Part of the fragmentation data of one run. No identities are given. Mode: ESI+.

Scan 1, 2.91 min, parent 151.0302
strong (>30%): 69.9836 129.0200 83.0152 87.9940 111.0098 68.9828 101.0256
medium (5-30%): 86.9933 82.0143 128.0194 106.0044 100.0247 83.0176 110.0089 111.0123 101.0280

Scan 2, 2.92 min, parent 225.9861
strong (>30%): 84.9603 220.9810 164.9914 136.9965
medium (5-30%): 192.9864 162.0074 56.9655 102.9706 155.0070 202.9704 185.0408 118.9859 91.0548 143.9968 146.9808 158.0299 203.0402 116.0022 185.0297 86.9933 185.0234 157.0349

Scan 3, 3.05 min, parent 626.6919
strong (>30%): 122.9247 206.8858
medium (5-30%): 290.8470

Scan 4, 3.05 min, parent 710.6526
strong (>30%): 206.8858 122.9247
medium (5-30%): 290.8470

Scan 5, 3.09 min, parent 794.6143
strong (>30%): 206.8859 122.9247 222.9881
medium (5-30%): 290.8473 208.9724 247.9122 181.9615 306.9495 374.9369
weak (<5%): 207.0142 224.9854

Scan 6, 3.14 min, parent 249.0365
strong (>30%): 119.0192 147.0139 101.0088 189.0244 129.0034 143.0190
medium (5-30%): 161.0295 131.0190 159.0139 113.0086 221.0508 207.0351 82.9982 173.0295 137.0295
weak (<5%): 177.0243 239.0610 105.0037 155.0189 157.0346 86.9932 58.9984

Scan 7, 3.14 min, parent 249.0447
strong (>30%): 119.0192 101.0088 147.0139 189.0244 143.0190 129.0034 249.0455
medium (5-30%): 161.0295 131.0191 82.9983 113.0086 159.0139 207.0350 155.0189 221.0508 86.9932 157.0346 173.0295
weak (<5%): 70.9985 177.0244 105.0035 68.9827

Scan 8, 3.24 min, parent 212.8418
strong (>30%): 212.8423
medium (5-30%): 93.0372 88.0762 95.0860 84.9603 55.0550 67.0549 79.0548 93.0704 81.0704 69.0705 57.0706 85.0289 83.0498
weak (<5%): 97.0652 96.1248 71.0497 94.9304 108.0796 64.9036

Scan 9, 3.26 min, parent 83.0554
strong (>30%): 56.0501

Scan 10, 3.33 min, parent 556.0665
strong (>30%): 455.1161
medium (5-30%): 112.8961 149.0124 56.9655 139.9148 217.8566 293.0544 110.9756 306.9746 512.4113 308.0516 325.8068 517.7999 307.3242 430.1999 413.3222 63.0389

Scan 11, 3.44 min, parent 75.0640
strong (>30%): 58.0294 57.0454 57.0536
medium (5-30%): 57.0342

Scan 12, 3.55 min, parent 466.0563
strong (>30%): 365.1056 203.0527
medium (5-30%): 185.0424 217.1697 217.1625 381.0785 139.9147 131.9000 203.8619 229.2745 85.0069 65.9620 81.9248 89.8730 314.7039

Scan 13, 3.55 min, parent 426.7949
strong (>30%): 139.9147
medium (5-30%): 261.0286 98.9758 217.1631 116.9861 201.0070
weak (<5%): 194.7981

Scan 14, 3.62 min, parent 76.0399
strong (>30%): 76.0399 58.0295
medium (5-30%): 58.0658 59.0498

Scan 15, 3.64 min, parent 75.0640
strong (>30%): 58.0294 57.0454 75.0640 57.0535
medium (5-30%): 56.9655

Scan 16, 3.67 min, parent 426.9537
strong (>30%): 139.9147
medium (5-30%): 261.0279 98.9757 128.9862 116.9863 201.0071 56.9655 217.1635
weak (<5%): 189.0073 110.9758 146.9966 279.0386 219.0176 217.1556

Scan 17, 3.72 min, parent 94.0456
strong (>30%): 71.0297
medium (5-30%): 62.0245
weak (<5%): 67.0297

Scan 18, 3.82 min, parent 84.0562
strong (>30%): 84.0562
medium (5-30%): 56.0502
weak (<5%): 67.0549

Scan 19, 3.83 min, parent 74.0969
strong (>30%): 56.0502 74.0970
medium (5-30%): 57.0342 57.0706
weak (<5%): 72.2101

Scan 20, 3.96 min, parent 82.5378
strong (>30%): 71.0298
medium (5-30%): 62.0245 80.0350 55.0549

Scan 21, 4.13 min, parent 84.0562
strong (>30%): 84.0562
medium (5-30%): 56.0502

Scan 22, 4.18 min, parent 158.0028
strong (>30%): 97.0081 125.0028
medium (5-30%): 78.9976 106.9923 111.9687 70.9425 84.9603 54.9476 129.9791
weak (<5%): 67.0549 74.0242 88.9529

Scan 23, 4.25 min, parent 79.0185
strong (>30%): 56.9655 67.5106
medium (5-30%): 79.0218 63.9984 58.5053
weak (<5%): 61.0113

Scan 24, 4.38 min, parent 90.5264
strong (>30%): 56.9655
medium (5-30%): 79.0184 70.0133

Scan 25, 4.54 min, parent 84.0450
strong (>30%): 84.0450
medium (5-30%): 56.0502

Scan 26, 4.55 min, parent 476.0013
strong (>30%): 278.0369 98.9758 56.9655 260.0263 116.9862 202.0209 185.9897
medium (5-30%): 244.0314 396.0559 88.9373 97.9681 252.0036 220.0313 118.9478 234.0022 233.9929 84.9603 294.0140 276.0039 204.0004 115.9785 216.7500

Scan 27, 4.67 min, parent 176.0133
strong (>30%): 97.0081 125.0027 78.9976 106.9923
medium (5-30%): 158.0030 176.0134 81.0010 60.9871
weak (<5%): 62.9906

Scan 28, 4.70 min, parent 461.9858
strong (>30%): 264.0211 56.9655 188.0053 98.9757 116.9862 246.0106 206.0157
medium (5-30%): 237.9878 134.9788 279.9980 382.0385 230.0157 155.9790 102.9529 173.9895 219.9863 261.9878 219.9773 88.9374 134.9966 152.9893 264.0561

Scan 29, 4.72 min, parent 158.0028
strong (>30%): 97.0081 125.0027 78.9976
medium (5-30%): 111.9687 106.9923 54.9476 70.9424 129.9791 88.9529 63.0028 60.9871
weak (<5%): 70.0658

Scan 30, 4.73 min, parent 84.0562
strong (>30%): 84.0562
medium (5-30%): 56.0502
weak (<5%): 67.0297

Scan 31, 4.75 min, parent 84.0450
strong (>30%): 84.0450
medium (5-30%): 56.0502

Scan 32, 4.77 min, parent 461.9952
strong (>30%): 264.0212 56.9655 98.9758 188.0053 246.0107 206.0158
medium (5-30%): 237.9879 134.9788 116.9863 279.9986 230.0157 155.9791 219.9787 219.9865 173.9894 152.9895 261.9880 382.0387 88.9374 102.9528 134.9965 128.9861

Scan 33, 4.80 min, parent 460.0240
strong (>30%): 262.0593 204.0539 218.0280
medium (5-30%): 186.0432 244.0487 380.0833 119.0193 236.0259 140.0556 131.0190 101.0087 278.0367 217.0379 216.8766 113.0086 228.0539 220.0488 362.0572 364.0907 256.0487 158.0663 162.9909

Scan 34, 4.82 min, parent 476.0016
strong (>30%): 278.0369 98.9758 56.9655 260.0262 202.0209 116.9862
medium (5-30%): 185.9897 244.0313 396.0545 234.0021 220.0314 97.9679 252.0033 88.9374 204.0003 276.0038 118.9478 294.0139 84.9603 134.9967 194.0157 233.9930

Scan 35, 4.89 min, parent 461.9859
strong (>30%): 264.0212 98.9758 56.9655 188.0053 116.9862
medium (5-30%): 246.0105 134.9789 237.9880 206.0158 279.9984 230.0158 382.0381 264.0559 152.9895 155.9789 219.9773 173.9893 219.9862 261.9881 88.9373 216.8578 128.9860

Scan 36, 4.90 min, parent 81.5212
strong (>30%): 56.9655
medium (5-30%): 79.0548 73.0857

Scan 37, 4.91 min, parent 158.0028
strong (>30%): 97.0081 125.0028 78.9977
medium (5-30%): 111.9687 106.9924 54.9476 70.9424 129.9790 88.9529
weak (<5%): 60.9871

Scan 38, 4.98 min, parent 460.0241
strong (>30%): 262.0594 204.0541 218.0281
medium (5-30%): 186.0433 119.0192 236.0262 131.0191 140.0557 380.0808 244.0489 364.0909 217.0381 216.8708 158.0663 362.0572 346.0802 101.0086 278.0364 162.9911 256.0487 229.0381 153.0271

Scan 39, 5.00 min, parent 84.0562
strong (>30%): 84.0562
medium (5-30%): 56.0502

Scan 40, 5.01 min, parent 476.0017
strong (>30%): 278.0369 98.9758 56.9655 260.0262 202.0210
medium (5-30%): 116.9862 244.0314 185.9896 252.0036 220.0315 234.0020 396.0551 88.9374 118.9477 276.0037 97.9679 294.0140 204.0005 233.9930 194.0159 84.9603 134.9967

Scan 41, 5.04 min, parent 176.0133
strong (>30%): 97.0081 125.0028 78.9977 106.9923
medium (5-30%): 158.0029 176.0135 81.0011 60.9871

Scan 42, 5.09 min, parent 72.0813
strong (>30%): 72.0814 55.0549
medium (5-30%): 57.0580
weak (<5%): 55.0186

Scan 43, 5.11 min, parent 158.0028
strong (>30%): 97.0081 125.0028 111.9687 78.9976 106.9923
medium (5-30%): 70.9424 54.9476 129.9791 88.9529 60.9872
weak (<5%): 55.0185 113.0599 112.0762

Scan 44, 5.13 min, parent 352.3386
strong (>30%): 77.0423 93.0371 91.0578 75.0267 59.0319 61.0111
medium (5-30%): 79.0215 73.0474 105.0733 218.0034 95.0164 119.0886 83.0860 329.3225 218.0104 156.9602 227.2415 106.9001 114.0797

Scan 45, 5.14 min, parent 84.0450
strong (>30%): 84.0450
medium (5-30%): 56.0502

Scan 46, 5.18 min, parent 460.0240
strong (>30%): 262.0593 204.0540 218.0278 186.0433
medium (5-30%): 131.0190 140.0556 119.0192 380.0808 236.0260 216.8736 217.0381 158.0664 244.0488 101.0088 278.0366 280.9993 220.0491 153.0272 364.0918 162.9911 260.0257 199.0278

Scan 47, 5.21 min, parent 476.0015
strong (>30%): 278.0369 98.9758 56.9655 260.0263 202.0210 116.9862
medium (5-30%): 185.9897 244.0315 220.0314 97.9680 234.0021 252.0033 134.9965 118.9477 88.9373 396.0559 204.0002 294.0140 233.9928 115.9786 276.0039 102.9528

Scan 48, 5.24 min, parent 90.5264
strong (>30%): 56.9655
medium (5-30%): 79.0185 70.0132

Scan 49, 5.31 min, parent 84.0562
strong (>30%): 84.0562
medium (5-30%): 56.0502
weak (<5%): 67.0298

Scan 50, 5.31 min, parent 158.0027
strong (>30%): 97.0081 125.0028
medium (5-30%): 106.9923 111.9687 78.9976 70.9425 54.9476 129.9791 88.9528
weak (<5%): 74.0242

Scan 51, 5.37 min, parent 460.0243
strong (>30%): 218.0281 262.0593 380.0811 204.0540
medium (5-30%): 186.0434 140.0557 244.0489 236.0260 119.0192 168.0453 184.0403 217.0380 131.0191 101.0088 158.0662 278.0366 220.0488 346.0803 364.0905 153.0270 260.0258 200.0175

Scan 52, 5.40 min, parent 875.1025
strong (>30%): 196.0461 132.0479 71.9909 87.0269
medium (5-30%): 128.0531 61.0113 130.0322 85.0112 89.0425 129.0369 103.0580 82.0657 114.0374
weak (<5%): 85.0290

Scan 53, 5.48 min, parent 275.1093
strong (>30%): 174.9914 275.1099 193.0020 56.9655 128.9861 110.9757
medium (5-30%): 156.9809 146.9964

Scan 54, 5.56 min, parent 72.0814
strong (>30%): 72.0814 55.0549
medium (5-30%): 57.0580

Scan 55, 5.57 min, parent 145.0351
strong (>30%): 122.0195 97.0081
medium (5-30%): 78.9976 93.0371 60.9872 75.0267

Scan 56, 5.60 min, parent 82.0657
strong (>30%): 53.0029 71.0297
medium (5-30%): 62.0245 82.0657 53.9981 55.0549 67.9900
weak (<5%): 80.0350

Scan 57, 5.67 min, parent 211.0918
strong (>30%): 99.0037
medium (5-30%): 126.9984 105.0037 128.0194 97.0081 86.9933 100.0248 78.9977 84.9602 147.0501 68.9828 80.9932 60.9871
weak (<5%): 56.9655 81.0704 98.9758

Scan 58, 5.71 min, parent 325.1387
strong (>30%): 146.0601 93.0372
medium (5-30%): 75.0267 118.0653
weak (<5%): 56.9655

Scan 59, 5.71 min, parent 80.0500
strong (>30%): 80.0501 53.0029
medium (5-30%): 67.9899 53.9981
weak (<5%): 64.0518

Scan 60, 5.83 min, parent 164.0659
strong (>30%): 122.0194
medium (5-30%): 97.0080 100.0247 78.9976 146.0599
weak (<5%): 118.0351 60.9871 143.0189

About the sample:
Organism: Arabidopsis thaliana
MS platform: Q Exactive
Sample: time: 1 h after wounding; extract: methanol-water (1:1); method: C18 reverse phase, positive ESI, Q Exactive; genotype: sulfotransferase 2a mutant; treatment: wounding; setting: far-red enriched light; material: leaves
Data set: Athaliana WT mutant 0-6h positive mode
Repository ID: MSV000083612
